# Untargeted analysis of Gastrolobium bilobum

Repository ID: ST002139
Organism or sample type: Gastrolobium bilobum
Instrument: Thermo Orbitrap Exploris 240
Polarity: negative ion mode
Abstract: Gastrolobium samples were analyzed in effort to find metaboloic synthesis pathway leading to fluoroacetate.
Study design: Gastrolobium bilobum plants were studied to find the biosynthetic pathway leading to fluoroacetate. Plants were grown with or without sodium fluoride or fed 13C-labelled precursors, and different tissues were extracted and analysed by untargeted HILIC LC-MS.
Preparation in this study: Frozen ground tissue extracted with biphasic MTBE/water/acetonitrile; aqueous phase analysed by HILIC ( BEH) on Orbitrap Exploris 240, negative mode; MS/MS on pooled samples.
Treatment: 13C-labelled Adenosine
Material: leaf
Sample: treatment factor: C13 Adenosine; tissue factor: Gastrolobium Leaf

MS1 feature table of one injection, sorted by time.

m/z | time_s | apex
161.046 | 129 | 9.8e4
99.009 | 129 | 6.5e4
115.004 | 129 | 5.6e4
88.004 | 129 | 5.6e4
87.009 | 129 | 1.5e5
483.118 | 129 | 1.4e5
339.961 | 129 | 9.1e4
304.931 | 129 | 5.6e4
210.070 | 129 | 2.6e5
135.030 | 129 | 2.5e5
397.070 | 129 | 9.9e4
68.996 | 129 | 8.0e4
245.039 | 129 | 6.9e4
363.025 | 129 | 3.8e5
404.028 | 129 | 1.9e5
449.072 | 129 | 1.5e5
301.056 | 129 | 1.5e5
269.980 | 129 | 9.8e4
229.023 | 129 | 6.7e4
344.979 | 129 | 5.6e4
353.069 | 129 | 5.1e5
323.110 | 129 | 3.8e5
439.117 | 129 | 3.2e5
163.061 | 129 | 1.7e5
281.986 | 129 | 1.5e5
517.060 | 129 | 1.1e5
105.019 | 129 | 1.1e5
273.020 | 129 | 6.3e4
150.049 | 129 | 5.8e4
251.005 | 129 | 5.6e4
203.075 | 129 | 4.8e4
216.024 | 129 | 2.6e5
317.980 | 129 | 2.3e5
166.044 | 129 | 1.8e5
345.091 | 129 | 9.1e4
393.063 | 129 | 6.2e4
129.936 | 129 | 5.8e4
507.105 | 130 | 9.1e4
239.065 | 130 | 7.9e4
189.005 | 130 | 5.7e4
322.063 | 130 | 2.9e5
332.019 | 130 | 1.4e5
486.054 | 130 | 1.1e5
349.037 | 130 | 6.9e4
300.081 | 130 | 5.6e5
129.019 | 130 | 3.3e5
305.049 | 130 | 2.2e5
454.118 | 130 | 8.5e4
181.060 | 130 | 7.2e4
306.142 | 130 | 5.3e4
128.035 | 130 | 5.8e5
102.056 | 130 | 2.4e5
214.033 | 130 | 2.2e5
331.984 | 130 | 1.7e5
231.919 | 130 | 1.4e5
344.082 | 130 | 1.4e5
431.092 | 130 | 1.0e5
355.046 | 130 | 9.9e4
79.018 | 130 | 5.0e4
315.081 | 130 | 6.3e5
383.120 | 130 | 4.8e5
286.974 | 130 | 3.6e5
337.063 | 130 | 3.4e5
338.109 | 130 | 3.1e5
174.088 | 130 | 2.8e5
254.052 | 130 | 2.4e5
231.023 | 130 | 1.7e5
359.045 | 130 | 1.4e5
401.130 | 130 | 9.7e4
180.981 | 130 | 8.5e4
347.018 | 130 | 6.7e4
369.001 | 130 | 6.5e4
141.936 | 130 | 6.3e4
366.064 | 130 | 5.7e4
422.949 | 130 | 5.5e4
390.870 | 130 | 3.9e5
357.104 | 130 | 9.4e4
354.961 | 130 | 4.8e4
93.008 | 130 | 5.8e5
236.015 | 130 | 1.5e5
245.971 | 130 | 1.2e5
248.922 | 130 | 1.1e5
476.099 | 130 | 6.9e4
360.091 | 130 | 6.6e4
163.025 | 130 | 5.3e4
311.110 | 131 | 4.5e5
371.120 | 131 | 4.2e5
215.033 | 131 | 3.7e5
242.052 | 131 | 2.9e5
293.049 | 131 | 1.8e5
217.030 | 131 | 1.4e5
168.028 | 131 | 8.1e4
168.989 | 131 | 7.4e4
408.881 | 131 | 7.0e4
189.005 | 131 | 6.0e4
126.905 | 131 | 5.7e4
286.085 | 131 | 5.2e4
267.021 | 131 | 2.5e5
68.996 | 131 | 9.7e4
273.979 | 131 | 8.9e4
276.976 | 131 | 5.8e4
216.024 | 131 | 3.0e5
345.092 | 131 | 1.2e5
202.073 | 131 | 6.5e4
335.009 | 131 | 9.2e4
104.035 | 131 | 5.7e4
332.084 | 131 | 1.7e5
461.151 | 131 | 1.4e5
305.012 | 131 | 7.2e4
269.088 | 132 | 1.7e5
383.082 | 132 | 1.5e5
182.978 | 132 | 9.1e4
401.142 | 132 | 8.5e4
473.162 | 132 | 7.7e4
344.964 | 132 | 5.4e4
377.086 | 132 | 1.3e5
305.064 | 132 | 1.0e5
226.996 | 132 | 6.9e4
484.079 | 132 | 4.6e4
68.996 | 132 | 1.3e5
455.102 | 132 | 8.9e4
533.173 | 132 | 6.8e4
387.115 | 132 | 3.2e5
404.105 | 132 | 2.2e5
171.006 | 132 | 6.8e4
379.084 | 132 | 5.1e4
250.018 | 132 | 7.8e4
182.999 | 132 | 7.8e4
129.976 | 132 | 9.2e4
234.832 | 132 | 8.2e4
418.120 | 132 | 6.8e4
201.136 | 132 | 6.6e4
469.117 | 132 | 6.2e4
237.062 | 133 | 2.0e5
401.130 | 133 | 7.1e4
405.102 | 133 | 5.4e4
416.092 | 133 | 8.7e4
291.047 | 133 | 5.0e4
292.005 | 133 | 7.5e4
227.060 | 133 | 7.3e4
330.044 | 133 | 5.2e5
361.982 | 133 | 1.2e5
398.031 | 133 | 6.8e4
240.871 | 133 | 6.5e4
325.053 | 133 | 5.9e4
363.876 | 133 | 4.9e4
525.121 | 133 | 2.7e5
202.036 | 133 | 1.6e5
347.034 | 133 | 1.2e5
68.996 | 133 | 1.1e5
454.120 | 133 | 1.1e5
547.103 | 133 | 1.0e5
218.067 | 133 | 9.9e4
356.979 | 133 | 8.6e4
231.947 | 133 | 8.1e4
352.026 | 133 | 7.4e4
420.014 | 133 | 6.0e4
429.969 | 133 | 5.8e4
299.919 | 133 | 4.3e5
158.046 | 133 | 1.7e5
75.009 | 133 | 1.5e5
317.055 | 134 | 4.3e5
243.018 | 134 | 3.5e5
406.120 | 134 | 1.9e5
235.926 | 134 | 1.5e5
379.101 | 134 | 1.2e5
343.125 | 134 | 1.1e5
349.867 | 134 | 6.3e4
535.188 | 134 | 4.7e4
457.118 | 134 | 9.6e4
277.037 | 134 | 6.6e4
225.049 | 134 | 4.9e4
389.130 | 134 | 2.2e5
248.960 | 134 | 1.6e5
367.907 | 134 | 9.1e4
316.948 | 134 | 9.4e4
327.031 | 134 | 9.2e4
180.900 | 134 | 9.1e4
247.960 | 134 | 4.9e4
259.044 | 134 | 3.5e5
394.891 | 134 | 1.3e5
352.050 | 135 | 8.5e4
335.060 | 135 | 4.2e5
366.997 | 135 | 1.0e5
471.034 | 135 | 5.4e4
403.047 | 135 | 1.2e5
210.884 | 135 | 5.0e4
377.086 | 135 | 1.4e5
382.110 | 135 | 5.5e4
455.102 | 135 | 4.7e4
387.115 | 135 | 2.5e5
404.105 | 135 | 1.7e5
182.978 | 135 | 8.6e4
146.966 | 135 | 5.7e5
68.996 | 135 | 1.1e5
319.115 | 135 | 5.1e4
401.130 | 136 | 2.1e5
187.120 | 136 | 1.9e5
418.121 | 136 | 1.9e5
469.117 | 136 | 8.3e4
355.125 | 136 | 7.8e4
328.904 | 136 | 6.5e4
391.101 | 136 | 6.0e4
129.976 | 136 | 1.6e5
98.907 | 136 | 1.0e5
227.061 | 136 | 4.9e4
197.963 | 136 | 2.3e5
326.903 | 136 | 1.3e5
180.973 | 136 | 1.2e5
170.871 | 136 | 7.6e4
135.043 | 136 | 4.7e4
164.072 | 136 | 4.7e4
258.916 | 136 | 1.7e5
260.916 | 136 | 7.6e4
336.859 | 136 | 4.9e4
148.919 | 136 | 4.8e4
68.996 | 136 | 9.7e4
383.120 | 137 | 1.8e5
305.049 | 137 | 1.4e5
250.093 | 137 | 5.0e4
254.052 | 137 | 4.4e5
248.922 | 137 | 2.1e5
168.981 | 137 | 5.6e5
251.989 | 137 | 9.2e4
294.871 | 137 | 9.0e4
360.881 | 137 | 7.8e4
173.009 | 137 | 7.2e4
233.151 | 137 | 5.6e4
357.104 | 137 | 5.3e4
349.966 | 137 | 4.7e4
133.014 | 137 | 5.5e5
362.875 | 137 | 5.1e5
233.930 | 137 | 5.0e5
237.898 | 137 | 2.9e5
210.963 | 137 | 2.3e5
188.942 | 137 | 2.3e5
331.984 | 137 | 2.1e5
207.015 | 137 | 8.4e4
408.881 | 137 | 8.1e4
200.986 | 137 | 7.0e4
142.945 | 137 | 5.9e4
360.034 | 137 | 5.9e4
456.846 | 137 | 5.3e4
229.023 | 137 | 5.2e4
292.924 | 137 | 3.5e5
314.905 | 137 | 3.1e5
216.928 | 137 | 2.8e5
230.007 | 137 | 2.0e5
412.882 | 137 | 1.8e5
185.947 | 137 | 1.5e5
159.965 | 137 | 1.5e5
186.934 | 137 | 1.2e5
284.916 | 137 | 1.1e5
288.997 | 137 | 1.1e5
142.975 | 137 | 1.0e5
209.030 | 137 | 9.2e4
189.940 | 137 | 7.3e4
175.061 | 137 | 6.4e4
444.820 | 137 | 5.8e4
331.948 | 137 | 4.9e4
390.870 | 137 | 4.5e5
136.863 | 137 | 4.4e5
263.017 | 137 | 1.1e5
260.959 | 137 | 9.7e4
157.931 | 137 | 9.3e4
434.864 | 137 | 9.0e4
305.885 | 137 | 8.9e4
267.953 | 137 | 7.5e4
234.762 | 137 | 7.0e4
346.843 | 137 | 6.1e4
176.936 | 138 | 3.3e5
249.942 | 138 | 1.6e5
336.887 | 138 | 1.3e5
143.952 | 138 | 1.0e5
196.976 | 138 | 1.0e5
227.057 | 138 | 8.8e4
272.958 | 138 | 6.1e4
224.804 | 138 | 5.7e4
388.876 | 138 | 4.8e4
175.942 | 138 | 9.1e4
138.860 | 138 | 9.0e4
203.937 | 138 | 8.9e4
155.874 | 138 | 6.8e4
204.085 | 138 | 6.4e4
220.962 | 138 | 5.8e4
79.018 | 138 | 5.5e4
198.918 | 138 | 6.6e4
466.801 | 138 | 5.7e4
111.009 | 138 | 5.0e4
164.957 | 138 | 2.1e5
196.894 | 138 | 1.8e5
218.965 | 138 | 1.4e5
198.895 | 138 | 6.6e4
226.801 | 138 | 5.7e4
310.887 | 138 | 4.8e4
264.882 | 138 | 8.9e4
316.853 | 138 | 8.0e4
332.869 | 138 | 7.9e4
242.900 | 138 | 5.7e4
246.988 | 138 | 5.6e4
128.960 | 139 | 6.7e4
266.882 | 139 | 6.4e4
161.884 | 139 | 6.4e4
254.927 | 139 | 6.2e4
254.015 | 139 | 8.7e4
159.887 | 139 | 8.1e4
226.996 | 139 | 5.9e4
146.966 | 139 | 1.5e5
336.859 | 139 | 4.7e4
296.982 | 139 | 4.2e5
68.996 | 139 | 1.0e5
333.059 | 139 | 7.9e4
232.945 | 139 | 6.7e4
375.052 | 139 | 3.7e5
135.030 | 139 | 8.6e4
344.979 | 139 | 7.8e4
274.021 | 139 | 7.3e4
273.021 | 139 | 5.5e4
252.039 | 140 | 9.6e4
253.987 | 140 | 7.1e4
260.916 | 140 | 5.3e4
338.859 | 140 | 4.8e4
203.020 | 140 | 9.5e4
255.987 | 140 | 9.2e4
191.067 | 140 | 7.3e4
193.060 | 140 | 9.2e4
228.064 | 140 | 7.8e4
146.035 | 140 | 6.0e4
251.961 | 140 | 1.2e5
276.034 | 140 | 1.0e5
253.959 | 140 | 8.4e4
338.058 | 140 | 5.4e4
229.009 | 140 | 5.7e4
293.063 | 140 | 7.2e4
273.029 | 140 | 7.0e4
149.046 | 140 | 3.7e5
271.081 | 140 | 1.8e5
319.035 | 140 | 1.8e5
222.050 | 140 | 1.2e5
369.198 | 140 | 1.1e5
163.061 | 140 | 1.0e5
445.193 | 140 | 8.2e4
181.072 | 140 | 5.4e4
239.040 | 140 | 4.8e4
131.083 | 141 | 5.1e5
347.216 | 141 | 3.9e5
393.222 | 141 | 2.6e5
219.110 | 141 | 1.6e5
129.019 | 141 | 1.3e5
174.101 | 141 | 1.2e5
156.078 | 141 | 9.6e4
233.028 | 141 | 6.7e4
415.203 | 141 | 6.5e4
521.328 | 141 | 5.1e4
135.043 | 141 | 4.8e4
241.092 | 141 | 4.6e5
567.333 | 141 | 2.2e5
170.057 | 141 | 1.1e5
309.079 | 141 | 7.2e4
259.044 | 141 | 2.5e5
449.141 | 141 | 8.5e4
199.034 | 141 | 6.1e4
82.972 | 141 | 4.9e4
182.999 | 141 | 1.1e5
323.031 | 141 | 6.9e4
160.893 | 141 | 5.3e4
321.035 | 141 | 1.5e5
275.030 | 141 | 7.5e4
387.022 | 141 | 5.8e4
129.976 | 141 | 1.3e5
389.023 | 141 | 7.6e4
80.002 | 141 | 5.0e4
197.963 | 141 | 5.2e4
198.895 | 142 | 6.7e4
234.872 | 142 | 4.8e4
188.942 | 142 | 4.7e4
182.978 | 142 | 1.1e5
408.846 | 142 | 1.0e5
196.922 | 142 | 9.7e4
211.914 | 142 | 9.0e4
486.789 | 142 | 7.6e4
150.916 | 142 | 5.6e4
187.889 | 142 | 5.6e4
275.880 | 142 | 5.4e4
257.913 | 142 | 5.0e4
359.845 | 142 | 4.7e4
342.855 | 142 | 5.6e5
148.919 | 142 | 4.0e5
235.926 | 142 | 3.8e5
285.909 | 142 | 1.8e5
150.934 | 142 | 1.1e5
488.789 | 142 | 1.1e5
104.929 | 142 | 1.1e5
490.785 | 142 | 1.0e5
410.842 | 142 | 8.5e4
351.868 | 142 | 7.2e4
392.838 | 142 | 6.7e4
225.897 | 142 | 6.2e4
132.935 | 142 | 6.1e4
330.829 | 142 | 5.1e4
